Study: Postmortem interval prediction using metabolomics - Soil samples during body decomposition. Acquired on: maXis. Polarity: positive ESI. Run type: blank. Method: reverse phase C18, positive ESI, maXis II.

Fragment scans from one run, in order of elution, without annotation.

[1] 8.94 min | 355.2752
160.039;46
216.051;55
217.042;94
248.234;60
331.310;72
353.227;78
353.282;28
353.315;24
353.364;47
355.271;999

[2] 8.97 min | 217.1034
216.125;102
217.068;293
217.104;999
217.195;150

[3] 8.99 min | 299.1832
162.051;210
177.112;163
239.186;158
241.098;138
253.180;97
262.224;127
279.240;122
297.171;108
297.281;152
299.179;999

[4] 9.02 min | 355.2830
104.992;51
163.066;67
188.907;42
293.214;47
297.171;54
315.190;42
353.027;22
353.215;42
353.316;42
355.280;999

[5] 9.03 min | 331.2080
149.057;382
211.167;191
258.959;216
273.168;135
284.802;126
284.824;174
315.124;132
329.175;84
329.205;154
331.211;999

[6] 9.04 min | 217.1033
85.034;217
108.912;173
171.914;115
217.102;999

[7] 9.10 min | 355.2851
219.104;999
222.031;538
254.283;753
323.940;277
331.259;246
339.303;323
353.132;446
353.240;738

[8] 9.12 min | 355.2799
213.215;678
217.928;999
222.062;965
258.140;711
336.137;813
352.186;457
353.125;660

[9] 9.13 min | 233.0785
232.114;45
233.037;128
233.078;999
233.145;46
233.199;17
233.275;22

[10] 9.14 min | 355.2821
222.052;86
283.195;23
321.322;31
337.249;17
353.180;74
355.284;999

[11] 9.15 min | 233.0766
188.096;82
233.078;999

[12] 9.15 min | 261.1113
259.119;130
261.112;999

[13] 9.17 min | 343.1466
105.035;373
163.074;999
341.034;55
341.271;222

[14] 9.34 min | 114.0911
113.070;156
114.030;223
114.055;161
114.091;999

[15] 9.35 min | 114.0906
113.061;218
114.090;999

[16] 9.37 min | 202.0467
200.970;184
202.012;271
202.047;999

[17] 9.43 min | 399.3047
123.118;53
223.044;42
233.069;43
261.109;56
300.073;56
337.097;113
337.124;91
338.107;55
338.233;44
399.305;999

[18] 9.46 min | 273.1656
90.940;391
205.089;586
217.055;348
271.147;999

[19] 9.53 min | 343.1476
105.032;339
162.927;23
163.075;999
207.138;61
215.042;95
217.077;88
341.202;118
341.272;75

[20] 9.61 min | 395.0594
158.966;81
215.145;107
227.007;81
249.111;126
337.049;118
337.103;999
338.100;186
359.173;101
377.311;188
378.304;101

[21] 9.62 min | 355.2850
251.085;697
289.175;558
353.148;627
353.235;999

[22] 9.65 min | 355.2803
118.971;69
215.081;104
222.043;60
226.961;55
293.083;60
353.175;94
353.266;91
355.282;999

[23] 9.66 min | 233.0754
114.335;43
233.077;999

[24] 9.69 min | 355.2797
175.132;79
222.046;72
349.120;50
353.261;95
355.279;999

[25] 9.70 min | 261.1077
90.977;75
138.105;55
261.108;999

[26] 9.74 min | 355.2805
175.023;999
181.073;940
227.080;274
272.965;607
297.187;979
353.066;784
353.215;784

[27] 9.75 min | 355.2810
190.897;156
196.120;118
216.916;134
218.047;180
299.155;146
323.129;125
337.209;90
338.264;112
353.240;134
355.282;999

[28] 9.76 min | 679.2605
337.006;31
337.104;519
338.096;76
339.110;41
365.076;103
365.138;999
366.143;165
367.138;25

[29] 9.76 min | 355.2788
103.075;146
157.089;90
289.039;95
338.296;157
338.917;93
353.181;77
355.281;999

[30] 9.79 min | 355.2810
354.200;61
355.046;89
355.139;37
355.189;126
355.280;999
355.338;44

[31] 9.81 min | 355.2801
217.072;99
222.058;79
353.230;55
353.261;61
355.278;999

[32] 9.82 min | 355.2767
186.980;60
187.997;59
221.960;49
331.308;48
353.266;67
355.279;999

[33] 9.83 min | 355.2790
218.084;761
339.172;412
353.194;999
353.246;666

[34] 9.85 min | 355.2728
162.048;21
353.169;24
353.259;104
355.277;999

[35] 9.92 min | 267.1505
129.986;139
132.974;74
267.151;999

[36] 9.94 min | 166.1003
124.993;344
125.085;999
125.112;735
140.973;654
143.976;138
148.090;562
149.081;321
